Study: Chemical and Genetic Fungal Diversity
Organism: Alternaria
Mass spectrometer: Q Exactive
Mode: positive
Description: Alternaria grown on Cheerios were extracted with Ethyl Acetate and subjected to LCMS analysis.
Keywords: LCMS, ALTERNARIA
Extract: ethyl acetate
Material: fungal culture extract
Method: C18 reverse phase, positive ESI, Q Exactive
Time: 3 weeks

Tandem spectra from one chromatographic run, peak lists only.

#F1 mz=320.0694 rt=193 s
M/Z | 320.070 | 302.158 | 301.117 | 297.053 | 280.046 | 279.043 | 275.040 | 274.038 | 259.058 | 257.030 | 256.027 | 238.015 | 225.110 | 206.043 | 188.032 | 176.985 | 163.073 | 160.095 | 159.092 | 158.974 | 120.058
Intensity | 10 | 3 | 3 | 22 | 8 | 100 | 4 | 68 | 3 | 4 | 64 | 6 | 3 | 11 | 3 | 2 | 5 | 3 | 3 | 5 | 3

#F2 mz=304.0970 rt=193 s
M/Z | 281.081 | 276.076 | 260.090 | 259.068 | 258.065 | 240.054 | 222.043 | 210.038 | 197.049 | 165.088 | 113.060
Intensity | 9 | 25 | 16 | 6 | 100 | 15 | 3 | 2 | 2 | 2 | 8

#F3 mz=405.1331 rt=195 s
M/Z | 386.202 | 363.113 | 362.106 | 361.212 | 349.097 | 348.089 | 281.081 | 276.075 | 264.165 | 259.069 | 258.065 | 246.155 | 245.151 | 240.054 | 222.043 | 215.060 | 197.049 | 113.060
Intensity | 5 | 6 | 7 | 2 | 9 | 5 | 8 | 24 | 2 | 6 | 100 | 5 | 2 | 16 | 4 | 4 | 3 | 2

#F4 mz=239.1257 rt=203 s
M/Z | 239.125 | 221.081 | 207.099 | 199.116 | 199.097 | 198.113 | 194.080 | 181.086 | 180.102 | 178.086 | 177.088 | 164.107 | 163.073 | 153.091 | 150.091 | 142.050 | 139.075 | 139.039 | 125.060 | 125.023 | 89.060
Intensity | 60 | 2 | 3 | 5 | 2 | 100 | 3 | 6 | 3 | 3 | 24 | 5 | 35 | 9 | 4 | 4 | 2 | 3 | 3 | 3 | 3

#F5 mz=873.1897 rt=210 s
M/Z | 596.115 | 595.112 | 592.150 | 577.101 | 569.132 | 552.126 | 551.123 | 534.115 | 533.112 | 525.145 | 515.103 | 507.132 | 490.125 | 489.122 | 471.111 | 376.071 | 358.060 | 354.058 | 353.054 | 336.046 | 335.044 | 332.081 | 327.075 | 317.033 | 314.070 | 310.068 | 309.064 | 307.049 | 299.021 | 292.058 | 291.054 | 279.053 | 273.043 | 261.076
Intensity | 18 | 100 | 5 | 5 | 5 | 14 | 78 | 4 | 25 | 2 | 2 | 13 | 3 | 18 | 13 | 2 | 5 | 3 | 33 | 4 | 40 | 7 | 15 | 10 | 4 | 8 | 94 | 4 | 2 | 3 | 44 | 2 | 10 | 2

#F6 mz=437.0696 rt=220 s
M/Z | 437.069 | 419.247 | 419.196 | 418.233 | 405.220 | 404.213 | 401.236 | 377.229 | 376.219 | 317.078 | 316.072 | 315.065 | 300.074 | 299.070 | 288.075 | 287.070 | 265.178 | 247.167 | 217.086 | 120.081 | 89.060 | 86.096 | 72.080 | 58.065
Intensity | 59 | 4 | 11 | 3 | 2 | 9 | 7 | 4 | 2 | 24 | 100 | 86 | 11 | 83 | 13 | 74 | 6 | 10 | 3 | 7 | 2 | 3 | 3 | 2

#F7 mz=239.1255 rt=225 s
M/Z | 239.125 | 209.114 | 199.116 | 198.112 | 181.086 | 177.088 | 164.077 | 163.073 | 153.091 | 55.029
Intensity | 2 | 7 | 2 | 38 | 2 | 11 | 3 | 100 | 4 | 3

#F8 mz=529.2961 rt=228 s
M/Z | 497.269 | 433.217 | 401.191 | 389.190 | 357.164 | 315.178 | 301.162 | 289.162 | 284.154 | 283.151 | 271.152 | 269.136 | 253.141 | 241.141 | 239.125 | 237.110 | 227.125 | 225.110 | 223.130 | 213.110 | 211.130 | 209.115 | 208.102 | 207.099 | 197.115 | 196.103 | 195.099 | 183.099 | 181.084 | 179.104 | 178.092 | 177.088 | 165.088 | 163.073 | 153.088 | 151.073
Intensity | 7 | 17 | 4 | 4 | 8 | 7 | 14 | 8 | 6 | 49 | 12 | 10 | 16 | 9 | 25 | 10 | 6 | 16 | 25 | 4 | 3 | 9 | 8 | 85 | 3 | 4 | 100 | 16 | 3 | 5 | 6 | 68 | 72 | 21 | 12 | 14

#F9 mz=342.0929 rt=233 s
M/Z | 342.092 | 325.179 | 320.079 | 319.077 | 318.081 | 302.068 | 301.066 | 296.139 | 296.061 | 279.052 | 278.050 | 277.054 | 252.160 | 221.116 | 203.105 | 196.170 | 185.133 | 182.127 | 181.122 | 176.068 | 166.982 | 163.075 | 163.037 | 161.093 | 154.050 | 145.101 | 125.098 | 123.046 | 97.103 | 95.051 | 83.051 | 81.072
Intensity | 15 | 4 | 10 | 75 | 5 | 2 | 16 | 2 | 8 | 11 | 100 | 6 | 6 | 3 | 27 | 5 | 5 | 3 | 18 | 3 | 4 | 2 | 11 | 2 | 2 | 2 | 5 | 2 | 4 | 3 | 2 | 2

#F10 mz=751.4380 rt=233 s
M/Z | 388.218 | 387.214 | 248.170 | 247.167
Intensity | 13 | 100 | 2 | 24

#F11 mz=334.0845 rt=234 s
M/Z | 334.085 | 312.072 | 311.069 | 294.061 | 293.058 | 289.056 | 288.053 | 271.045 | 270.042 | 257.081 | 252.031 | 176.985 | 158.974
Intensity | 19 | 2 | 23 | 9 | 100 | 5 | 65 | 5 | 62 | 3 | 7 | 4 | 8

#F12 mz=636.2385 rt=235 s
M/Z | 636.239 | 579.169 | 472.132 | 458.147 | 457.145 | 456.150 | 442.085 | 440.137 | 439.134 | 415.134 | 401.082 | 400.075 | 383.071 | 362.071 | 278.050 | 180.102 | 138.091 | 124.039
Intensity | 100 | 1 | 3 | 10 | 61 | 5 | 6 | 3 | 14 | 1 | 2 | 1 | 1 | 2 | 12 | 5 | 2 | 3

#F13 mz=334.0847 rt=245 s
M/Z | 334.085 | 312.072 | 311.069 | 294.061 | 293.058 | 289.056 | 288.053 | 271.045 | 270.042 | 260.089 | 252.031 | 176.985 | 158.974
Intensity | 15 | 2 | 23 | 9 | 100 | 5 | 68 | 4 | 62 | 3 | 6 | 4 | 8

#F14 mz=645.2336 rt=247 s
M/Z | 449.132 | 448.129 | 393.069 | 392.066 | 374.056 | 350.056 | 345.017 | 336.004 | 334.995
Intensity | 14 | 100 | 9 | 90 | 4 | 2 | 5 | 15 | 2

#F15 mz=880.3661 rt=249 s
M/Z | 683.259 | 609.209 | 578.222 | 577.219 | 549.227 | 548.179 | 547.208 | 534.164 | 521.156 | 505.175 | 490.138 | 465.142 | 464.134 | 455.227 | 453.155 | 449.131 | 448.129 | 436.143 | 422.173 | 419.177 | 410.125 | 394.105 | 393.066 | 392.066 | 380.127 | 379.082 | 355.082 | 351.088 | 350.082 | 338.079 | 337.071 | 336.004 | 296.081 | 294.066 | 265.130 | 234.111
Intensity | 14 | 9 | 18 | 100 | 29 | 11 | 7 | 35 | 39 | 8 | 9 | 7 | 8 | 21 | 14 | 10 | 49 | 9 | 9 | 10 | 10 | 19 | 9 | 58 | 7 | 39 | 20 | 10 | 9 | 43 | 10 | 9 | 8 | 7 | 14 | 28

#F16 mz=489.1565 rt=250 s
M/Z | 449.132 | 448.129 | 393.069 | 392.066 | 391.058 | 374.056 | 350.056 | 345.017 | 336.004 | 334.996 | 278.982
Intensity | 12 | 76 | 11 | 100 | 3 | 5 | 4 | 8 | 19 | 3 | 3

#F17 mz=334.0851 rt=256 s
M/Z | 334.085 | 312.072 | 311.069 | 294.061 | 293.058 | 289.055 | 288.053 | 271.045 | 270.042 | 252.031 | 176.985 | 158.974
Intensity | 24 | 2 | 23 | 10 | 100 | 6 | 65 | 4 | 59 | 6 | 4 | 7

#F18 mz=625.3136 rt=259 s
M/Z | 625.315 | 596.306 | 595.304 | 564.279 | 563.277 | 531.251 | 413.212 | 399.197 | 370.189 | 369.186 | 367.170 | 338.162 | 337.159 | 325.159 | 293.133 | 283.152 | 261.107 | 250.110 | 249.107 | 217.081 | 207.099 | 177.089 | 165.088
Intensity | 5 | 6 | 38 | 15 | 100 | 10 | 2 | 3 | 2 | 23 | 7 | 5 | 62 | 3 | 14 | 2 | 19 | 3 | 68 | 27 | 6 | 4 | 2

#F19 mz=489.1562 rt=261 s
M/Z | 489.156 | 449.132 | 448.129 | 393.069 | 392.066 | 391.058 | 374.056 | 350.056 | 345.016 | 337.007 | 336.004 | 334.996 | 278.982
Intensity | 2 | 14 | 84 | 13 | 100 | 3 | 5 | 4 | 9 | 2 | 20 | 3 | 3

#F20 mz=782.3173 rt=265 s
M/Z | 585.213 | 542.227 | 541.223 | 499.170 | 498.167 | 485.160 | 449.132 | 448.129 | 442.142 | 437.161 | 413.116 | 393.069 | 392.066 | 387.137 | 386.124 | 385.121 | 381.143 | 381.098 | 380.139 | 379.129 | 378.151 | 374.055 | 345.016 | 338.124 | 338.081 | 337.122 | 337.084 | 336.004 | 328.071 | 324.076 | 293.058 | 281.058 | 272.009 | 270.042 | 253.998 | 134.096
Intensity | 8 | 5 | 20 | 13 | 69 | 17 | 13 | 82 | 10 | 7 | 5 | 12 | 100 | 6 | 5 | 25 | 6 | 8 | 49 | 3 | 4 | 4 | 5 | 4 | 16 | 38 | 32 | 16 | 21 | 20 | 4 | 12 | 9 | 3 | 11 | 4

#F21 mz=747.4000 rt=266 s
M/Z | 414.215 | 413.212 | 357.178 | 196.094
Intensity | 11 | 100 | 12 | 13

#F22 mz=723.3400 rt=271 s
M/Z | 723.340 | 584.297 | 583.294 | 443.247 | 421.189 | 403.174 | 402.236 | 401.230 | 400.143 | 395.137 | 385.167 | 378.131 | 377.127 | 360.120 | 359.116 | 343.151 | 331.121 | 313.111 | 281.143 | 263.132 | 260.096 | 255.090 | 249.079 | 238.083 | 237.080 | 235.064 | 219.068
Intensity | 100 | 7 | 36 | 10 | 9 | 10 | 2 | 2 | 14 | 4 | 3 | 9 | 80 | 4 | 37 | 3 | 2 | 2 | 3 | 4 | 3 | 16 | 2 | 2 | 28 | 2 | 2

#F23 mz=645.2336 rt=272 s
M/Z | 449.132 | 448.129 | 393.069 | 392.066 | 374.056 | 350.056 | 345.016 | 336.004
Intensity | 12 | 100 | 10 | 91 | 4 | 2 | 6 | 14

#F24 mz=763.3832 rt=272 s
M/Z | 444.225 | 443.223 | 437.215 | 413.212 | 399.214 | 387.214 | 383.201 | 381.185 | 352.151 | 343.151 | 247.167 | 245.151 | 207.099
Intensity | 13 | 100 | 3 | 7 | 13 | 7 | 3 | 9 | 2 | 4 | 2 | 5 | 2

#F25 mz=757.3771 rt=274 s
M/Z | 438.219 | 437.216 | 401.195 | 344.155 | 343.151 | 203.104 | 163.036
Intensity | 17 | 100 | 4 | 3 | 20 | 5 | 2

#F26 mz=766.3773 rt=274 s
M/Z | 438.219 | 437.216 | 401.194 | 353.155 | 352.152
Intensity | 15 | 100 | 4 | 4 | 33

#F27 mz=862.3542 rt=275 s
M/Z | 665.250 | 449.132 | 448.129 | 393.069 | 392.066 | 374.056 | 345.016 | 336.004
Intensity | 3 | 15 | 100 | 10 | 86 | 4 | 4 | 12

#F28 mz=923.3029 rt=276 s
M/Z | 510.080 | 509.077 | 507.081 | 454.017 | 453.014 | 452.007 | 451.019 | 439.231 | 396.998
Intensity | 16 | 100 | 6 | 5 | 36 | 2 | 3 | 6 | 2

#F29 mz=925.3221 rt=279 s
M/Z | 667.265 | 510.080 | 509.077 | 454.017 | 453.014 | 452.006 | 439.231
Intensity | 2 | 18 | 100 | 5 | 35 | 2 | 3

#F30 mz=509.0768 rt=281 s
M/Z | 509.077 | 480.037 | 454.017 | 453.014 | 452.005 | 449.133 | 438.027 | 429.015 | 425.020 | 424.012 | 414.004 | 411.004 | 409.995 | 396.999 | 393.069 | 392.066 | 388.023 | 383.010 | 349.000 | 347.992 | 346.209 | 331.997 | 330.989 | 248.136 | 247.133 | 207.099 | 198.112 | 177.089 | 165.127 | 127.075
Intensity | 100 | 2 | 8 | 65 | 4 | 2 | 2 | 2 | 2 | 1 | 3 | 2 | 3 | 7 | 2 | 1 | 2 | 4 | 3 | 10 | 3 | 3 | 3 | 2 | 2 | 1 | 2 | 1 | 2 | 2

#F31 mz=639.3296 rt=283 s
M/Z | 639.329 | 609.321 | 608.307 | 607.304 | 576.279 | 575.277 | 534.251 | 502.224 | 414.217 | 413.212 | 383.202 | 381.186 | 370.189 | 369.185 | 367.170 | 349.159 | 338.162 | 337.159 | 325.159 | 310.148 | 307.149 | 305.133 | 294.136 | 293.133 | 283.151 | 281.133 | 279.118 | 263.123 | 261.107 | 249.107 | 217.081 | 207.099 | 195.099 | 185.055 | 177.088 | 165.088
Intensity | 100 | 1 | 1 | 4 | 1 | 2 | 3 | 1 | 1 | 7 | 1 | 4 | 1 | 11 | 1 | 1 | 2 | 24 | 3 | 3 | 1 | 1 | 1 | 12 | 1 | 3 | 1 | 1 | 5 | 8 | 2 | 7 | 3 | 1 | 8 | 6

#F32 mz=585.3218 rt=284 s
M/Z | 377.214 | 359.204 | 315.177 | 301.162 | 289.162 | 284.154 | 283.151 | 271.151 | 269.136 | 253.141 | 241.141 | 239.125 | 208.102 | 207.099 | 196.103 | 195.099 | 177.088 | 165.088 | 163.073
Intensity | 4 | 2 | 2 | 12 | 6 | 3 | 43 | 8 | 4 | 6 | 4 | 6 | 3 | 65 | 4 | 100 | 61 | 75 | 6

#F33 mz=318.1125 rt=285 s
M/Z | 318.113 | 313.107 | 299.201 | 296.098 | 295.097 | 291.094 | 290.091 | 278.049 | 277.086 | 273.084 | 272.081 | 259.061 | 254.070 | 236.058 | 229.074 | 134.096 | 95.086 | 95.049
Intensity | 4 | 3 | 3 | 2 | 24 | 2 | 29 | 6 | 5 | 6 | 100 | 3 | 12 | 4 | 3 | 2 | 2 | 2

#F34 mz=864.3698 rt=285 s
M/Z | 668.269 | 667.266 | 450.134 | 449.132 | 448.129 | 401.230 | 393.069 | 392.066 | 374.056 | 345.016 | 336.004
Intensity | 2 | 9 | 2 | 21 | 100 | 3 | 14 | 84 | 3 | 4 | 11

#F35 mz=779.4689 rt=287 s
M/Z | 402.233 | 401.230 | 248.170 | 247.167 | 177.052
Intensity | 15 | 100 | 3 | 36 | 2

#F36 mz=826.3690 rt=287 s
M/Z | 630.268 | 629.264 | 571.218 | 570.214 | 540.201 | 539.197 | 511.202 | 483.170 | 449.132 | 448.129 | 416.151 | 407.097 | 406.094 | 393.069 | 392.066 | 378.100 | 376.085 | 374.062 | 345.016 | 342.091 | 336.004 | 147.117
Intensity | 5 | 21 | 22 | 100 | 2 | 11 | 3 | 3 | 7 | 53 | 3 | 9 | 76 | 7 | 59 | 5 | 6 | 3 | 3 | 2 | 7 | 3

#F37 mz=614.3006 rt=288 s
M/Z | 614.300 | 501.262 | 461.240 | 460.237 | 442.227 | 408.134 | 392.078 | 390.122 | 295.096 | 290.091 | 283.151 | 272.081 | 263.132 | 254.070 | 239.125 | 225.110 | 207.099 | 195.099 | 177.088 | 165.088 | 163.073
Intensity | 72 | 3 | 15 | 100 | 5 | 3 | 2 | 2 | 4 | 10 | 6 | 34 | 3 | 4 | 2 | 3 | 11 | 9 | 10 | 5 | 7

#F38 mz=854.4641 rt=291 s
M/Z | 440.233 | 439.230 | 438.225 | 421.218 | 420.214 | 394.198 | 269.188 | 211.041 | 210.037
Intensity | 9 | 77 | 100 | 2 | 6 | 6 | 4 | 2 | 26

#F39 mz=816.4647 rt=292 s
M/Z | 439.229 | 438.225 | 437.213 | 436.209 | 402.233 | 401.230 | 248.170 | 247.167 | 210.037 | 177.052
Intensity | 6 | 17 | 2 | 3 | 15 | 100 | 3 | 31 | 4 | 3

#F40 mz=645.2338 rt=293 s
M/Z | 449.132 | 448.129 | 393.069 | 392.066 | 374.056 | 350.055 | 345.016 | 336.004 | 283.151 | 269.136 | 207.099 | 177.088 | 163.073
Intensity | 13 | 100 | 8 | 89 | 4 | 2 | 6 | 15 | 4 | 2 | 11 | 9 | 4
